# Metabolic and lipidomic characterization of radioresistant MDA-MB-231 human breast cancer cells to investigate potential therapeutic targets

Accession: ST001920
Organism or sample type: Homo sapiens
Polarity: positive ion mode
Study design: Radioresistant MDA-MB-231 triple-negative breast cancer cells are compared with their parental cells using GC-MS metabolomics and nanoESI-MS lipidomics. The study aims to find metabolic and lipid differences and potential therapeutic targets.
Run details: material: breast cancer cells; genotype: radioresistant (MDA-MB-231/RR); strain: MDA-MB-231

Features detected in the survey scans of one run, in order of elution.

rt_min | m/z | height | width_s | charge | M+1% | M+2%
0.94 | 687.0 | 2.7e4 | 2 | - | - | -
0.94 | 533.2 | 2.5e4 | 2 | - | - | -
0.94 | 686.1 | 2.4e4 | 6 | - | - | -
0.94 | 580.8 | 2.2e4 | 9 | - | - | -
0.94 | 706.7 | 2.0e4 | 1 | - | - | -
0.94 | 812.6 | 3.5e4 | 1 | - | - | -
0.94 | 814.6 | 3.0e4 | 5 | - | - | -
0.94 | 615.7 | 2.8e4 | 9 | - | - | -
0.94 | 677.0 | 2.4e4 | 4 | - | - | -
0.94 | 777.3 | 2.0e4 | 5 | - | - | -
0.94 | 1038.4 | 2.0e4 | 3 | - | - | -
0.94 | 732.7 | 3.7e4 | 2 | - | - | -
0.94 | 817.3 | 3.6e4 | 2 | - | - | -
0.94 | 686.8 | 3.0e4 | 4 | - | - | -
0.94 | 831.8 | 2.8e4 | 4 | - | - | -
0.94 | 685.9 | 2.4e4 | 14 | - | - | -
0.94 | 806.7 | 2.4e4 | 3 | - | - | -
0.94 | 600.9 | 2.2e4 | 6 | - | - | -
0.94 | 598.6 | 2.2e4 | 6 | - | - | -
0.94 | 629.0 | 2.2e4 | 2 | - | - | -
0.94 | 584.5 | 2.1e4 | 1 | - | - | -
0.94 | 579.1 | 4.3e4 | 4 | - | - | -
0.94 | 577.7 | 3.4e4 | 4 | - | - | -
0.94 | 684.0 | 2.7e4 | 4 | - | - | -
0.94 | 805.4 | 2.6e4 | 1 | - | - | -
0.94 | 775.1 | 2.5e4 | 4 | - | - | -
0.94 | 575.8 | 2.5e4 | 3 | - | - | -
0.94 | 744.4 | 2.2e4 | 3 | - | - | -
0.94 | 659.0 | 2.0e4 | 1 | - | - | -
0.94 | 606.7 | 2.7e4 | 15 | - | - | -
0.94 | 591.6 | 2.3e4 | 2 | - | - | -
0.94 | 504.6 | 2.0e4 | 9 | - | - | -
0.94 | 688.8 | 2.0e4 | 6 | - | - | -
0.95 | 748.4 | 2.7e4 | 8 | - | - | -
0.95 | 750.3 | 2.2e4 | 1 | - | - | -
0.95 | 920.8 | 2.2e4 | 1 | - | - | -
0.95 | 598.3 | 2.1e4 | 3 | - | - | -
0.95 | 507.2 | 2.1e4 | 1 | - | - | -
0.95 | 704.1 | 3.3e4 | 2 | - | - | -
0.95 | 703.4 | 2.8e4 | 3 | - | - | -
0.95 | 795.6 | 2.6e4 | 10 | - | - | -
0.95 | 782.4 | 2.3e4 | 3 | - | - | -
0.95 | 734.0 | 2.0e4 | 2 | - | - | -
0.95 | 639.5 | 2.0e4 | 4 | - | - | -
0.95 | 688.3 | 2.1e4 | 3 | - | - | -
0.95 | 769.5 | 2.0e4 | 1 | - | - | -
0.95 | 1039.7 | 2.2e4 | 4 | - | - | -
0.95 | 593.4 | 3.1e4 | 2 | - | - | -
0.95 | 1035.7 | 3.0e4 | 9 | - | - | -
0.95 | 1059.3 | 2.4e4 | 2 | - | - | -
0.95 | 580.8 | 2.2e4 | 10 | 1 | 55 | -
0.96 | 796.4 | 2.9e4 | 4 | - | - | -
0.96 | 625.3 | 2.9e4 | 1 | - | - | -
0.96 | 834.2 | 2.8e4 | 9 | - | - | -
0.96 | 679.9 | 2.0e4 | 2 | - | - | -
0.96 | 733.5 | 3.3e4 | 8 | - | - | -
0.96 | 1034.3 | 2.7e4 | 1 | - | - | -
0.96 | 575.4 | 2.5e4 | 7 | - | - | -
0.96 | 826.3 | 2.3e4 | 5 | - | - | -
0.96 | 598.9 | 2.0e4 | 7 | - | - | -
0.96 | 1035.2 | 3.1e4 | 9 | - | - | -
0.96 | 704.4 | 2.5e4 | 5 | 1 | 68 | -
0.96 | 606.4 | 2.3e4 | 4 | - | - | -
0.96 | 744.6 | 2.2e4 | 1 | - | - | -
0.96 | 616.8 | 2.2e4 | 10 | - | - | -
0.96 | 592.1 | 3.2e4 | 9 | - | - | -
0.96 | 687.3 | 2.8e4 | 10 | 1 | 71 | -
0.96 | 776.3 | 2.7e4 | 9 | - | - | -
0.96 | 768.5 | 2.6e4 | 2 | - | - | -
0.96 | 775.5 | 2.5e4 | 9 | - | - | -
0.96 | 616.8 | 2.3e4 | 8 | - | - | -
0.96 | 831.1 | 2.1e4 | 4 | - | - | -
0.96 | 1009.7 | 4.1e4 | 7 | - | - | -
0.96 | 758.8 | 4.0e4 | 6 | 1 | 74 | -
0.96 | 584.5 | 3.3e4 | 2 | - | - | -
0.96 | 835.3 | 2.6e4 | 5 | - | - | -
0.96 | 531.7 | 2.4e4 | 2 | - | - | -
0.96 | 833.4 | 2.4e4 | 3 | - | - | -
0.96 | 810.4 | 2.4e4 | 6 | - | - | -
0.96 | 632.8 | 2.3e4 | 7 | - | - | -
0.96 | 628.7 | 2.2e4 | 4 | - | - | -
0.97 | 625.1 | 3.5e4 | 11 | - | - | -
0.97 | 607.6 | 2.9e4 | 6 | - | - | -
0.97 | 684.1 | 2.8e4 | 6 | - | - | -
0.97 | 822.8 | 2.5e4 | 15 | - | - | -
0.97 | 806.2 | 2.5e4 | 14 | - | - | -
0.97 | 719.8 | 2.3e4 | 4 | - | - | -
0.97 | 794.3 | 2.2e4 | 7 | - | - | -
0.97 | 732.2 | 3.7e4 | 2 | - | - | -
0.97 | 831.8 | 2.7e4 | 3 | - | - | -
0.97 | 774.4 | 2.6e4 | 9 | - | - | -
0.97 | 825.6 | 2.5e4 | 9 | - | - | -
0.97 | 616.2 | 2.4e4 | 4 | - | - | -
0.97 | 718.4 | 2.3e4 | 3 | - | - | -
0.97 | 762.8 | 2.2e4 | 2 | - | - | -
0.97 | 1043.3 | 2.2e4 | 2 | - | - | -
0.97 | 596.6 | 2.1e4 | 1 | - | - | -
0.97 | 772.8 | 2.1e4 | 6 | - | - | -
0.97 | 921.3 | 2.0e4 | 5 | - | - | -
0.97 | 816.9 | 4.1e4 | 8 | 1 | 66 | -
